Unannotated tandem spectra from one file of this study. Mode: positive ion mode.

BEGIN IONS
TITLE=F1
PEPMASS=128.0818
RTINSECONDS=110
83.060 43
124.087 999
END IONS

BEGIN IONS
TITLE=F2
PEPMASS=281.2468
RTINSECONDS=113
257.048 999
257.303 378
END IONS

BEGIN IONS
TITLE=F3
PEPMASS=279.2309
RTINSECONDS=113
99.092 237
142.035 136
159.098 158
160.045 442
166.056 120
167.066 106
185.077 162
201.072 235
203.088 130
206.050 296
227.051 115
229.067 513
232.030 999
247.077 137
252.082 69
255.046 836
255.133 263
273.056 215
END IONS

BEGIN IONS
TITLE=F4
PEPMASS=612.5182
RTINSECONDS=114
203.070 190
288.159 999
464.190 43
END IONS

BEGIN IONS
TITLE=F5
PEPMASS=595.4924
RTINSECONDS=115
104.992 94
120.966 812
186.995 199
202.969 999
268.998 36
284.972 132
408.759 11
END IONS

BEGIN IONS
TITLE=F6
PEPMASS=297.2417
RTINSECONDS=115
158.922 266
180.904 915
234.253 72
261.045 71
263.874 50
267.771 46
278.903 52
278.988 52
279.056 254
279.093 999
END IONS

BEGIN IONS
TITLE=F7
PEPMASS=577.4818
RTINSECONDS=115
136.940 999
137.943 295
138.938 637
139.941 204
234.917 110
235.920 112
236.915 156
237.918 133
END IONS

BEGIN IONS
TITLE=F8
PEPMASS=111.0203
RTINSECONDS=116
88.927 158
91.349 153
95.339 141
97.209 999
98.446 141
103.699 164
END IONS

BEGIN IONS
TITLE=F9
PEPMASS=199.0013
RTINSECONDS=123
130.050 16
187.071 999
END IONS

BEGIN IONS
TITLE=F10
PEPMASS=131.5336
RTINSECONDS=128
84.081 999
END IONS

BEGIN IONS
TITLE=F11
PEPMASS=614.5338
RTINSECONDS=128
133.867 34
148.167 41
174.014 33
189.025 52
220.997 60
223.012 38
243.035 33
275.008 68
301.041 239
318.068 337
318.804 47
319.781 39
332.029 80
334.351 34
342.016 541
350.039 299
359.404 39
471.059 999
END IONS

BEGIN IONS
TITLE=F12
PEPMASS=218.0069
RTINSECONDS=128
132.081 12
144.081 26
146.060 195
159.091 39
188.070 999
205.097 26
END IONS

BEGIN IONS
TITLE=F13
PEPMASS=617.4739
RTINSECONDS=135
249.061 999
END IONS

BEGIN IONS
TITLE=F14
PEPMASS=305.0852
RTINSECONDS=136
88.978 315
140.959 64
144.987 105
160.021 42
166.955 597
167.838 18
172.021 22
184.966 83
187.220 18
208.063 129
213.048 77
214.032 24
222.964 28
224.961 88
239.027 127
241.043 451
266.971 714
284.981 999
END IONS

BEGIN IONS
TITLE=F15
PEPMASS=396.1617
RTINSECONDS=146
104.992 14
120.987 19
162.998 144
181.008 999
202.990 52
339.027 14
END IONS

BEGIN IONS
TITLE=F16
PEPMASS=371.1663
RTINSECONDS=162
109.858 16
164.930 110
180.904 22
202.915 32
220.925 19
249.104 17
266.878 19
281.874 16
304.836 148
304.863 999
322.873 502
323.020 24
END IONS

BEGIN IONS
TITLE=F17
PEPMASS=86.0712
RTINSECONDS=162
86.060 999
86.097 28
END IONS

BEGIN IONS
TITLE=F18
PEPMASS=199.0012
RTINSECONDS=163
130.050 16
187.071 999
END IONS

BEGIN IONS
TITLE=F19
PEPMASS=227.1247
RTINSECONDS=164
90.091 18
212.095 999
END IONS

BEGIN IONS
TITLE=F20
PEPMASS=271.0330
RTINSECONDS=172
125.071 62
147.117 24
161.132 11
181.097 999
227.084 11
245.091 47
245.226 27
END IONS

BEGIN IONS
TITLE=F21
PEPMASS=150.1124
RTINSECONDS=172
87.044 999
146.118 867
END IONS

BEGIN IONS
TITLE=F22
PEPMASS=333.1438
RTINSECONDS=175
104.074 113
128.900 97
151.048 193
152.032 409
163.068 106
169.059 684
177.033 108
241.842 99
280.090 149
281.073 115
284.885 89
298.100 999
END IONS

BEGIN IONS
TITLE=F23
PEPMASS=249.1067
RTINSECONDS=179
173.029 41
191.040 999
END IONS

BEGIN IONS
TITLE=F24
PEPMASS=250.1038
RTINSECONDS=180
84.930 21
85.028 21
110.060 25
112.076 236
131.907 23
142.086 230
203.835 19
204.123 44
214.107 146
232.097 37
232.118 999
232.146 38
END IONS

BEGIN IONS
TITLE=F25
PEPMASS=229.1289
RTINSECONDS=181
153.181 42
196.048 75
213.075 44
213.098 158
213.114 999
END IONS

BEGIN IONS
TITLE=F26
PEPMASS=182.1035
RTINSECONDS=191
175.034 999
175.087 47
175.098 35
175.123 37
175.148 18
END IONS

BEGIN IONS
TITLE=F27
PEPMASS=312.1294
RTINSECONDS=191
201.106 12
216.117 11
217.101 16
245.115 26
263.105 39
273.094 20
290.102 999
290.121 408
290.222 30
290.295 12
END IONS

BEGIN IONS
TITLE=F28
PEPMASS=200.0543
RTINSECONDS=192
118.065 80
118.073 16
119.069 181
143.068 27
144.076 21
144.081 20
145.084 224
146.060 243
147.063 999
161.079 13
171.063 100
189.074 232
END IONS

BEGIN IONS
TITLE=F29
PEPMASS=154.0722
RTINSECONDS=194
82.065 39
83.068 167
84.044 30
84.081 13
91.054 32
100.076 229
101.079 999
103.054 17
119.049 221
123.964 25
129.074 43
130.050 31
147.044 97
147.084 856
END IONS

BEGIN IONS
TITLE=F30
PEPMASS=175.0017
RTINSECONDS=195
124.087 26
148.112 30
149.046 13
166.072 999
166.097 26
167.056 49
END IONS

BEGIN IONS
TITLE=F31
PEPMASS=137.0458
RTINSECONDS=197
75.026 40
77.005 37
85.011 72
85.028 127
87.026 999
87.100 10
89.042 14
91.021 24
105.000 49
105.037 52
133.032 504
END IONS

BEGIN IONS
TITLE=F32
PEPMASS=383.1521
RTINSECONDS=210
136.940 999
137.943 453
138.938 917
139.941 455
237.918 36
END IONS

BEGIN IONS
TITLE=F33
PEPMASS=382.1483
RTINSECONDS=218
106.904 263
136.076 28
148.076 29
161.071 11
174.091 56
188.070 14
190.086 27
191.081 60
212.092 11
215.118 34
219.963 999
237.974 673
243.113 36
255.112 100
260.990 314
269.128 38
287.139 33
315.133 33
END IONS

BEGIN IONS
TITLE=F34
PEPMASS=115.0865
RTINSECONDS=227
86.024 17
86.060 999
END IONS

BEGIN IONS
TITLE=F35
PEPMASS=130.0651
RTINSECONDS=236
85.051 49
98.873 45
127.050 999
127.072 171
127.086 78
END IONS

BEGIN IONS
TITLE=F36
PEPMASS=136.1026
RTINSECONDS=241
86.096 999
132.081 62
132.102 23
END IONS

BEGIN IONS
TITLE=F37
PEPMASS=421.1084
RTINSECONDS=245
191.040 999
191.075 11
213.022 41
231.032 54
295.025 46
END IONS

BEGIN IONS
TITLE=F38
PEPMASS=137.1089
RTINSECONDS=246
115.087 122
116.071 999
133.097 20
END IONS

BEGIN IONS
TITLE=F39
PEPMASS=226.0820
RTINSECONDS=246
166.084 491
169.986 999
211.105 534
END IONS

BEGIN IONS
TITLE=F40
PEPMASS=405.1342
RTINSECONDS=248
99.092 55
176.036 40
186.031 39
190.015 231
190.051 999
204.031 43
216.030 40
218.046 61
220.025 96
234.041 114
246.052 98
250.035 47
262.036 596
280.046 41
294.025 44
303.062 41
306.025 348
350.015 465
END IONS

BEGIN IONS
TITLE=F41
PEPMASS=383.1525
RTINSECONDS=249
203.053 18
232.966 17
317.084 26
335.095 999
END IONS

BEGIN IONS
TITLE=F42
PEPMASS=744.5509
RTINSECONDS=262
136.940 798
137.943 11
138.938 999
140.936 119
234.917 287
235.920 12
236.915 718
237.918 12
238.912 221
334.892 16
336.889 12
END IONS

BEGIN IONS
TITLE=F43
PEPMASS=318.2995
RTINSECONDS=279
128.953 999
END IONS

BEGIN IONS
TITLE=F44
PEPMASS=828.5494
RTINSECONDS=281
191.040 507
207.014 999
213.022 80
228.996 305
231.033 114
247.007 78
273.043 13
295.025 178
310.999 217
END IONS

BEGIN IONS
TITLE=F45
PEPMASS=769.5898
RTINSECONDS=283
243.065 24
261.076 11
287.054 145
305.065 128
328.081 23
331.044 999
349.055 89
372.070 55
END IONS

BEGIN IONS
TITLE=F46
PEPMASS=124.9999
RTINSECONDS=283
76.918 123
121.064 146
121.076 999
END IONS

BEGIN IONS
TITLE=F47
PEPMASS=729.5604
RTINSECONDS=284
136.940 999
234.917 714
332.893 14
END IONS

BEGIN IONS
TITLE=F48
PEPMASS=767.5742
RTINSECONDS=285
124.037 186
138.052 338
156.027 74
172.162 91
182.042 125
189.022 85
211.069 83
239.100 120
255.058 534
257.074 999
271.089 133
314.071 201
315.079 414
318.361 82
524.753 87
560.751 341
END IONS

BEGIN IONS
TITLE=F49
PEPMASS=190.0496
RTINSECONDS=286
102.979 24
115.139 25
120.053 30
125.911 28
128.902 30
137.069 831
154.961 31
179.064 49
179.090 999
179.126 577
185.852 27
END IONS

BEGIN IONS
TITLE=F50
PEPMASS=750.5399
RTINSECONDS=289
309.037 13
353.026 999
371.037 102
394.053 29
END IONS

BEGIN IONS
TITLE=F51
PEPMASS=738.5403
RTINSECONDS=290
104.992 81
120.966 464
186.995 279
202.969 999
268.998 216
284.972 599
END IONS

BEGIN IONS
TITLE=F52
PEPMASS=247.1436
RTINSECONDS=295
100.896 19
118.913 17
142.086 84
143.090 117
189.113 38
230.141 178
230.158 999
END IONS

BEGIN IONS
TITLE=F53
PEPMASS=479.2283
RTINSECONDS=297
229.980 304
286.997 785
316.971 67
330.987 999
348.998 42
372.013 52
376.993 490
END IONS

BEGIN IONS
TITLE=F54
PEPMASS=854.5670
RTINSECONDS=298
174.091 31
190.086 57
195.065 203
214.110 92
231.112 23
254.141 42
365.185 43
381.180 326
395.196 76
396.203 128
397.211 163
413.206 203
434.180 32
577.254 62
593.249 138
607.264 585
608.272 999
625.274 524
END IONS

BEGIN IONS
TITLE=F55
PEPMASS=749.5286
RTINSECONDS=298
169.986 999
295.001 19
END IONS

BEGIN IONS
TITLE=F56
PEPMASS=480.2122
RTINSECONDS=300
319.135 65
377.141 999
END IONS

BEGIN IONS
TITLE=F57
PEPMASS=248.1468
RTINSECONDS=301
113.928 18
120.003 36
149.018 42
159.996 32
171.996 29
195.995 184
213.022 725
214.006 90
231.033 999
231.124 17
END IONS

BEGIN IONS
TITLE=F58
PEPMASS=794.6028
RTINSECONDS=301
354.030 15
355.031 23
375.008 13
396.990 999
END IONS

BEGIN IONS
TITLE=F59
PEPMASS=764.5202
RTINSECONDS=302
105.922 11
108.908 13
135.929 11
216.782 10
247.066 25
279.056 999
313.106 11
313.143 11
337.061 116
453.473 12
553.137 418
553.408 24
END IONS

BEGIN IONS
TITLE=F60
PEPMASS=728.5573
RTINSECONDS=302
200.040 999
222.021 12
240.033 87
282.043 113
304.025 693
364.046 18
386.028 15
END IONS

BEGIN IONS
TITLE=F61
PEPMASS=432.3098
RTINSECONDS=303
98.134 14
177.061 56
220.067 999
242.049 15
249.878 13
260.060 32
304.183 18
329.342 12
360.062 14
360.244 93
END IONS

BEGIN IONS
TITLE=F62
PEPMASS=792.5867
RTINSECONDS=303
189.066 14
316.977 999
353.026 164
354.029 190
371.037 17
372.040 25
441.988 14
443.882 37
END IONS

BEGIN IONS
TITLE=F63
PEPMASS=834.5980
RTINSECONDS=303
195.065 21
215.081 20
304.120 13
315.112 43
316.120 66
317.128 19
332.115 35
339.250 78
343.107 52
344.115 15
347.139 999
375.133 136
407.160 110
555.176 42
559.207 110
587.202 78
619.227 96
619.488 34
END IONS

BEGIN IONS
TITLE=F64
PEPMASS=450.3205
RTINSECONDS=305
84.044 27
120.011 58
122.027 121
130.050 81
151.983 535
153.999 72
177.999 57
186.022 11
195.026 145
199.071 16
231.043 81
241.031 999
249.054 127
251.069 13
307.041 50
352.062 14
353.045 13
370.073 53
END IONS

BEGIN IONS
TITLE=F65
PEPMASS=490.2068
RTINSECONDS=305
99.044 26
249.095 376
365.142 49
383.152 999
END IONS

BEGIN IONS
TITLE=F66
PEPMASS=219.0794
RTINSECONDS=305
75.110 18
84.081 27
86.096 126
124.087 31
128.141 15
130.086 24
131.089 31
146.982 999
148.952 16
165.113 17
167.067 14
181.845 15
188.008 17
206.055 613
206.158 97
206.190 17
END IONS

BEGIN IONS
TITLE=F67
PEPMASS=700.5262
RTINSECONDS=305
243.033 88
255.033 20
269.048 18
287.059 41
301.038 23
312.054 19
341.033 23
356.043 28
358.060 15
359.044 14
383.127 21
384.075 23
427.117 68
459.107 57
473.123 37
498.941 15
499.103 34
517.113 999
END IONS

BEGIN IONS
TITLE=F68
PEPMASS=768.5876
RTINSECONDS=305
120.966 64
136.940 999
202.969 55
218.943 99
END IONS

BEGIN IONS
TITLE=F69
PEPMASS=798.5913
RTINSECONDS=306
136.940 36
165.966 12
207.988 999
234.917 23
305.965 223
END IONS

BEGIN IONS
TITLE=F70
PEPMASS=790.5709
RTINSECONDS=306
353.026 999
371.037 99
394.053 21
END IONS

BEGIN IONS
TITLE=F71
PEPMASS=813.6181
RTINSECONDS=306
174.091 80
192.102 10
195.065 255
224.128 20
236.128 34
365.185 48
397.211 384
436.196 35
448.196 120
577.253 38
609.278 999
END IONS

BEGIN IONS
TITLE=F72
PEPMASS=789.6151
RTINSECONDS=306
267.113 27
282.112 130
285.123 684
286.131 34
287.138 305
297.123 30
299.138 755
301.154 76
412.186 39
490.212 42
495.214 27
508.223 36
524.253 36
532.222 33
550.233 121
567.258 36
568.243 999
585.270 737
END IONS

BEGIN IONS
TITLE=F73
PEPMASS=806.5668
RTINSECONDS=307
191.040 542
213.021 12
231.032 10
273.043 13
295.024 38
359.091 589
363.061 14
381.072 999
403.054 240
441.093 26
463.076 19
485.057 86
END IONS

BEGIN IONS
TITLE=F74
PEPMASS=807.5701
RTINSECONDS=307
97.065 14
195.065 13
225.102 17
263.118 11
275.788 12
361.154 73
363.170 24
393.180 999
529.197 14
543.212 24
571.207 19
573.222 21
575.202 33
589.217 35
605.249 412
END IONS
